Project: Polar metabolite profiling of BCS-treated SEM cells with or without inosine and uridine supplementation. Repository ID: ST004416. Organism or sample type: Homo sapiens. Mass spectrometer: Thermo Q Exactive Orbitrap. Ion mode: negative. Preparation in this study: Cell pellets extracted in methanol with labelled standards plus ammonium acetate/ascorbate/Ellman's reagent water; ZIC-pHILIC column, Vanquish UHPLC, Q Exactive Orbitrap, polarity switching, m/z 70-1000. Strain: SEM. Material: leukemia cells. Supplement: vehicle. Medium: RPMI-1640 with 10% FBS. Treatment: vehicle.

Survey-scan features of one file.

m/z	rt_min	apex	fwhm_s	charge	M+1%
418.030	13.13	4.8e5	12	1	16
373.041	13.13	2.0e5	18	1	18
663.116	13.13	1.9e5	10	1	35
364.026	13.13	1.7e5	13	-	-
277.943	13.13	1.6e5	45	-	-
146.047	13.13	1.4e5	20	-	-
284.041	13.13	1.2e5	13	-	-
424.036	13.13	1.2e5	13	-	-
505.064	13.13	1.1e5	11	-	-
502.013	13.13	9.3e4	13	-	-
523.075	13.13	9.3e4	13	-	-
537.054	13.13	8.6e4	27	-	-
685.099	13.13	8.5e4	11	-	-
509.059	13.13	8.0e4	25	-	-
641.133	13.13	7.8e4	7	-	-
128.529	13.13	6.4e4	17	-	-
172.933	13.13	4.9e4	10	-	-
277.020	13.13	4.6e4	25	-	-
487.072	13.13	4.2e4	13	-	-
375.057	13.13	4.1e4	35	-	-
304.039	13.13	3.1e4	13	-	-
309.915	13.13	3.0e4	8	-	-
419.047	13.15	5.1e5	20	1	19
216.052	13.15	4.3e5	13	1	9
209.010	13.15	3.1e5	13	-	-
172.063	13.15	1.2e5	13	-	-
387.057	13.15	8.7e4	25	-	-
358.018	13.15	6.0e4	13	-	-
160.030	13.15	6.0e4	14	-	-
555.065	13.15	5.0e4	17	-	-
716.037	13.15	4.2e4	10	-	-
328.048	13.15	4.2e4	8	-	-
707.080	13.15	3.7e4	7	-	-
425.038	13.17	1.2e5	20	-	-
533.077	13.17	8.0e4	17	-	-
386.008	13.17	5.9e4	14	-	-
257.030	13.19	2.3e5	28	1	20
479.067	13.19	1.8e5	35	-	-
461.993	13.19	8.4e4	14	-	-
179.000	13.19	8.1e4	25	-	-
467.067	13.19	7.6e4	13	-	-
239.020	13.19	6.7e4	26	-	-
389.036	13.19	3.9e4	13	-	-
323.026	13.19	3.3e4	8	-	-
435.078	13.21	2.9e5	41	1	20
294.993	13.21	1.3e5	152	-	-
635.093	13.21	9.3e4	17	-	-
335.062	13.21	6.5e4	20	-	-
443.047	13.21	3.0e4	7	-	-
168.031	13.21	2.3e4	6	-	-
87.009	13.23	5.4e5	12	-	-
187.959	13.23	1.5e5	22	-	-
232.951	13.23	6.6e4	23	-	-
215.020	13.23	6.2e4	31	-	-
293.997	13.23	3.3e4	146	-	-
368.966	13.23	3.1e4	13	-	-
233.945	13.25	3.2e5	20	-	-
321.046	13.25	2.0e5	32	-	-
315.036	13.25	5.7e4	24	-	-
189.956	13.25	4.8e4	25	-	-
251.470	13.25	3.9e4	29	-	-
201.005	13.25	3.0e4	36	-	-
329.846	13.27	6.0e4	24	-	-
318.047	13.27	4.9e4	59	-	-
136.005	13.27	2.8e4	22	-	-
127.041	13.27	2.5e4	10	-	-
434.066	13.27	2.5e4	14	-	-
398.967	13.27	2.5e4	8	-	-
231.948	13.29	8.9e5	19	-	-
331.844	13.29	7.6e4	17	-	-
538.073	13.29	3.5e4	7	-	-
314.007	13.29	3.5e4	17	-	-
216.015	13.29	2.1e4	7	-	-
275.041	13.31	1.2e6	20	1	11
374.043	13.31	4.0e4	19	-	-
659.092	13.31	3.1e4	10	-	-
341.073	13.31	3.1e4	28	-	-
322.050	13.31	2.5e4	11	-	-
437.057	13.33	5.4e4	53	-	-
359.043	13.33	3.9e4	57	-	-
428.933	13.33	3.5e4	35	-	-
187.062	13.33	2.8e4	7	-	-
213.041	13.33	2.7e4	10	-	-
90.971	13.33	2.6e4	13	-	-
128.037	13.35	9.4e5	14	-	-
197.010	13.35	1.7e5	25	-	-
433.062	13.35	9.8e4	61	-	-
243.015	13.35	2.9e4	8	-	-
241.218	13.35	2.9e4	8	-	-
331.031	13.37	4.6e5	91	-	-
308.026	13.37	3.6e4	18	-	-
156.003	13.37	3.0e4	14	-	-
153.993	13.37	2.7e4	10	-	-
227.020	13.39	2.5e5	20	1	13
273.061	13.39	9.7e4	16	-	-
431.047	13.39	9.6e4	32	-	-
291.072	13.41	8.0e4	14	-	-
174.966	13.41	4.6e4	14	-	-
206.031	13.41	3.0e4	17	-	-
226.182	13.41	2.8e4	30	-	-
341.014	13.41	2.3e4	12	-	-
379.006	13.43	3.9e4	25	-	-
150.021	13.43	3.2e4	13	-	-
139.016	13.43	3.2e4	90	-	-
329.015	13.43	3.1e4	19	-	-
175.039	13.43	2.9e4	18	-	-
154.961	13.43	2.6e4	17	-	-
153.114	13.45	1.5e5	22	-	-
145.100	13.45	1.2e5	23	-	-
385.042	13.45	7.4e4	34	-	-
281.015	13.45	3.7e4	24	-	-
443.047	13.45	3.5e4	18	-	-
197.980	13.45	3.5e4	25	-	-
204.914	13.45	3.2e4	29	-	-
333.019	13.45	2.6e4	28	-	-
457.061	13.45	2.5e4	17	-	-
390.981	13.47	1.5e5	134	-	-
151.995	13.47	4.1e4	76	-	-
398.017	13.47	3.2e4	29	-	-
130.016	13.47	2.6e4	8	-	-
71.014	13.49	1.5e5	26	-	-
239.141	13.49	3.0e4	14	-	-
130.052	13.49	2.6e4	8	-	-
147.031	13.51	1.4e6	115	-	-
359.026	13.51	1.4e5	17	-	-
315.000	13.51	8.6e4	20	-	-
353.036	13.51	3.5e4	23	-	-
529.083	13.51	3.4e4	8	-	-
164.029	13.51	3.3e4	41	-	-
88.040	13.51	2.7e4	78	-	-
87.009	13.53	5.5e5	125	-	-
332.034	13.53	6.5e4	81	-	-
171.989	13.53	3.8e4	109	-	-
413.057	13.53	3.0e4	10	-	-
218.945	13.53	2.8e4	20	-	-
393.031	13.55	1.1e5	17	-	-
269.030	13.55	4.0e4	22	-	-
226.987	13.55	3.3e4	19	-	-
492.932	13.55	3.1e4	12	-	-
221.083	13.55	3.0e4	25	-	-
272.883	13.55	2.7e4	12	-	-
363.996	13.55	2.4e4	13	-	-
263.041	13.55	2.4e4	7	-	-
276.016	13.55	2.3e4	7	-	-
495.062	13.55	2.0e4	10	-	-
570.998	13.57	9.0e4	47	-	-
351.057	13.57	6.4e4	56	-	-
395.046	13.57	5.3e4	23	-	-
445.062	13.57	5.2e4	29	-	-
406.902	13.57	3.3e4	17	-	-
168.083	13.57	3.2e4	11	-	-
213.041	13.57	2.2e4	10	-	-
241.003	13.59	5.5e5	13	1	6
228.932	13.59	4.9e4	37	-	-
188.021	13.59	3.5e4	18	-	-
159.067	13.59	2.7e4	14	-	-
259.009	13.61	3.0e5	17	1	15
273.025	13.61	2.8e5	23	1	11
382.965	13.61	9.4e4	66	-	-
479.048	13.61	6.9e4	16	-	-
424.054	13.61	3.9e4	11	-	-
265.148	13.61	2.5e4	14	-	-
128.037	13.63	9.7e5	16	-	-
336.057	13.63	2.7e5	16	1	13
210.993	13.63	2.1e5	12	-	-
370.041	13.63	6.8e4	12	-	-
371.974	13.63	4.2e4	26	-	-
224.907	13.63	3.5e4	28	-	-
157.052	13.63	3.1e4	118	-	-
185.156	13.63	3.0e4	13	-	-
168.031	13.63	2.8e4	86	-	-
194.928	13.63	2.8e4	7	-	-
184.980	13.63	2.4e4	13	-	-
311.004	13.65	4.6e4	23	-	-
576.067	13.65	3.5e4	28	-	-
151.041	13.65	2.6e4	20	-	-
136.864	13.65	2.4e4	13	-	-
90.971	13.65	2.0e4	13	-	-
174.948	13.65	1.9e4	8	-	-
380.047	13.67	1.1e5	16	-	-
194.941	13.67	3.6e4	35	-	-
183.031	13.67	3.2e4	17	-	-
305.015	13.67	3.0e4	15	-	-
145.019	13.67	2.1e4	7	-	-
317.015	13.69	1.4e5	22	-	-
263.475	13.69	4.3e4	49	-	-
379.052	13.69	4.2e4	28	-	-
547.074	13.69	4.2e4	18	-	-
398.956	13.69	2.7e4	7	-	-
272.992	13.69	2.7e4	16	-	-
94.984	13.69	2.4e4	18	-	-
320.896	13.71	3.1e4	37	-	-
265.056	13.71	2.9e4	10	-	-
205.000	13.71	2.9e4	17	-	-
259.921	13.71	2.8e4	24	-	-
164.985	13.71	2.3e4	7	-	-
369.008	13.73	7.9e4	19	-	-
284.041	13.73	5.6e4	22	-	-
243.015	13.73	3.4e4	18	-	-
511.074	13.73	2.5e4	12	-	-
285.025	13.75	4.0e5	19	1	14
167.000	13.75	5.4e4	50	-	-
229.987	13.75	5.2e4	55	-	-
381.031	13.75	3.0e4	17	-	-
181.993	13.75	2.9e4	15	-	-
294.974	13.75	2.8e4	8	-	-
186.989	13.75	2.6e4	10	-	-
199.098	13.75	2.5e4	12	-	-
379.006	13.77	3.6e4	36	-	-
125.037	13.77	2.9e4	28	-	-
277.020	13.77	2.8e4	14	-	-
225.005	13.79	3.6e4	25	-	-
156.003	13.79	3.1e4	20	-	-
144.977	13.79	1.9e4	11	-	-
541.067	13.81	1.4e5	19	-	-
140.984	13.81	5.6e4	21	-	-
311.880	13.81	3.9e4	30	-	-
231.051	13.81	3.6e4	23	-	-
127.041	13.81	3.5e4	79	-	-
207.031	13.81	2.9e4	44	-	-
368.966	13.81	2.6e4	27	-	-
271.009	13.83	1.4e5	25	-	-
314.006	13.83	3.1e4	20	-	-
219.042	13.83	2.6e4	19	-	-
167.995	13.83	2.2e4	10	-	-
128.037	13.85	9.3e5	19	-	-
463.073	13.85	3.5e4	29	-	-
403.032	13.85	3.0e4	21	-	-
130.052	13.85	2.4e4	18	-	-
102.020	13.85	2.2e4	17	-	-
333.046	13.87	2.3e5	44	1	16
359.062	13.87	3.9e4	29	-	-
341.073	13.87	3.2e4	37	-	-
237.004	13.87	2.9e4	33	-	-
173.113	13.87	2.7e4	7	-	-
135.047	13.87	2.6e4	20	-	-
251.470	13.87	2.4e4	8	-	-
335.008	13.89	3.5e4	17	-	-
542.071	13.89	3.1e4	21	-	-
401.057	13.89	2.2e4	26	-	-
175.089	13.91	5.0e4	11	-	-
282.993	13.91	3.5e4	107	-	-
147.031	13.93	1.2e6	192	1	7
174.109	13.93	3.7e5	24	-	-
315.036	13.93	7.0e4	36	-	-
319.013	13.93	5.8e4	33	-	-
329.015	13.93	3.9e4	32	-	-
136.005	13.93	3.0e4	18	-	-
281.249	13.93	2.8e4	6	-	-
166.052	13.93	2.3e4	20	-	-
297.047	13.93	2.3e4	14	-	-
178.061	13.95	1.5e5	33	-	-
198.973	13.95	4.8e4	14	-	-
398.956	13.95	2.7e4	6	-	-
531.336	13.95	2.5e4	12	-	-
357.224	13.95	2.4e4	12	-	-
201.005	13.95	2.4e4	8	-	-
265.056	13.95	2.2e4	9	-	-
96.962	13.95	1.9e4	15	-	-
154.063	13.97	1.4e5	135	-	-
228.994	13.97	1.2e5	30	-	-
211.061	13.97	4.2e4	34	-	-
269.212	13.97	2.2e4	9	-	-
369.198	13.99	2.1e5	20	1	15
347.216	13.99	6.5e4	15	-	-
208.987	13.99	6.1e4	29	-	-
253.002	13.99	5.4e4	54	-	-
213.085	13.99	3.3e4	27	-	-
236.005	13.99	3.1e4	20	-	-
220.147	13.99	2.8e4	40	-	-
401.188	13.99	2.8e4	11	-	-
187.072	13.99	2.6e4	17	-	-
100.004	13.99	2.4e4	23	-	-
166.958	13.99	2.1e4	12	-	-
131.084	14.01	1.3e6	20	1	6
196.977	14.01	7.0e5	18	1	7
195.087	14.01	4.0e5	28	1	9
163.075	14.01	1.4e5	96	-	-
175.018	14.01	1.2e5	42	-	-
174.103	14.01	8.1e4	25	-	-
391.180	14.01	6.2e4	17	-	-
231.063	14.01	3.6e4	26	-	-
210.984	14.01	3.0e4	12	-	-
293.063	14.01	2.9e4	24	-	-
168.083	14.01	2.7e4	161	-	-
165.090	14.01	2.6e4	15	-	-
569.078	14.01	2.5e4	13	-	-
125.037	14.01	2.4e4	11	-	-
226.182	14.01	2.4e4	8	-	-
183.114	14.03	1.2e6	23	-	-
145.016	14.03	8.5e5	21	-	-
226.997	14.03	3.4e5	31	1	7
138.095	14.03	2.1e5	24	-	-
156.079	14.03	1.5e5	24	-	-
293.053	14.03	9.6e4	32	-	-
205.095	14.03	8.8e4	26	-	-
521.327	14.03	3.6e4	14	-	-
290.945	14.03	2.7e4	26	-	-
128.037	14.05	8.9e5	21	-	-
315.000	14.05	2.5e4	5	-	-
201.982	14.05	2.4e4	23	-	-
253.077	14.05	2.4e4	15	-	-
204.031	14.05	2.2e4	5	-	-
235.079	14.07	1.1e5	33	-	-
379.206	14.07	8.4e4	20	-	-
182.110	14.07	4.9e4	24	-	-
178.016	14.07	2.9e4	58	-	-
187.062	14.07	2.9e4	37	-	-
182.116	14.07	2.9e4	14	-	-
143.036	14.07	2.8e4	48	-	-
140.967	14.07	2.7e4	15	-	-
181.993	14.07	2.5e4	7	-	-
254.015	14.09	9.7e4	29	-	-
182.994	14.09	3.5e4	33	-	-
175.039	14.09	2.8e4	37	-	-
197.098	14.09	2.0e4	8	-	-
99.020	14.09	2.0e4	17	-	-
442.932	14.11	1.1e5	24	-	-
210.973	14.11	6.6e4	104	-	-
263.041	14.11	3.6e4	25	-	-
243.015	14.11	2.7e4	38	-	-
240.052	14.11	2.5e4	11	-	-
228.161	14.11	2.3e4	12	-	-
274.950	14.13	1.1e5	27	-	-
273.942	14.13	4.9e4	72	-	-
136.893	14.13	4.2e4	33	-	-
206.031	14.13	3.9e4	42	-	-
562.972	14.13	3.6e4	36	-	-
465.052	14.13	3.4e4	31	-	-
210.041	14.13	3.0e4	118	-	-
239.140	14.13	2.9e4	30	-	-
150.003	14.13	2.7e4	13	-	-
245.087	14.13	2.7e4	19	-	-
415.052	14.13	2.2e4	35	-	-
116.930	14.15	6.3e5	70	-	-
117.930	14.15	7.9e4	65	-	-
356.976	14.15	6.2e4	105	-	-
199.026	14.15	3.6e4	41	-	-
184.980	14.15	2.6e4	182	-	-
138.003	14.15	2.3e4	28	-	-
287.004	14.15	2.3e4	20	-	-
495.062	14.15	2.2e4	13	-	-
224.057	14.15	2.1e4	8	-	-
301.051	14.17	5.2e4	33	-	-
114.935	14.17	3.0e4	50	-	-
185.156	14.17	2.8e4	18	-	-
265.056	14.17	2.0e4	12	-	-
277.056	14.19	2.8e5	15	1	14
259.046	14.19	2.4e5	17	1	15
261.025	14.19	3.6e4	41	-	-
226.988	14.19	3.3e4	15	-	-
130.016	14.19	3.0e4	72	-	-
341.109	14.19	2.6e4	50	-	-
126.906	14.19	2.4e4	10	-	-
359.026	14.19	2.4e4	12	-	-
102.020	14.19	2.3e4	17	-	-
207.031	14.19	2.0e4	12	-	-
80.965	14.22	6.0e5	86	-	-
255.985	14.22	8.3e4	16	1	30
288.950	14.22	5.5e4	78	-	-
381.031	14.22	3.5e4	35	-	-
94.030	14.22	3.3e4	117	-	-
479.048	14.22	2.7e4	17	-	-
156.003	14.22	2.6e4	23	-	-
124.005	14.22	2.6e4	81	-	-
151.041	14.22	2.5e4	12	-	-
201.005	14.22	2.3e4	12	-	-
99.020	14.24	2.5e4	32	-	-
134.896	14.26	1.3e5	36	-	-
211.002	14.26	3.0e4	10	-	-
256.940	14.26	3.0e4	38	-	-
395.174	14.26	2.4e4	18	-	-
204.031	14.26	2.3e4	11	-	-
211.025	14.26	2.0e4	11	-	-
94.984	14.26	1.9e4	16	-	-
254.982	14.28	1.1e6	18	-	-
149.010	14.28	9.2e4	16	-	-
377.037	14.28	5.0e4	35	-	-
135.046	14.28	2.3e4	7	-	-
77.970	14.28	2.3e4	8	-	-
417.067	14.30	7.0e4	71	-	-
192.912	14.30	6.1e4	58	-	-
190.984	14.30	4.8e4	13	-	-
113.001	14.30	2.7e4	30	-	-
178.052	14.30	2.1e4	8	-	-
151.053	14.30	1.9e4	11	-	-
135.946	14.30	1.9e4	7	-	-
213.041	14.30	1.9e4	12	-	-
228.161	14.30	1.9e4	14	-	-
119.000	14.32	4.5e5	13	-	-
112.939	14.32	9.2e4	16	-	-
270.976	14.32	4.7e4	18	-	-
252.966	14.32	3.9e4	13	-	-
533.059	14.32	2.2e4	17	-	-
177.093	14.32	2.1e4	14	-	-
128.037	14.34	8.3e5	6	-	-
175.019	14.34	8.4e4	13	-	-
174.964	14.34	4.6e4	50	-	-
371.974	14.34	3.7e4	73	-	-
130.052	14.34	2.1e4	18	-	-
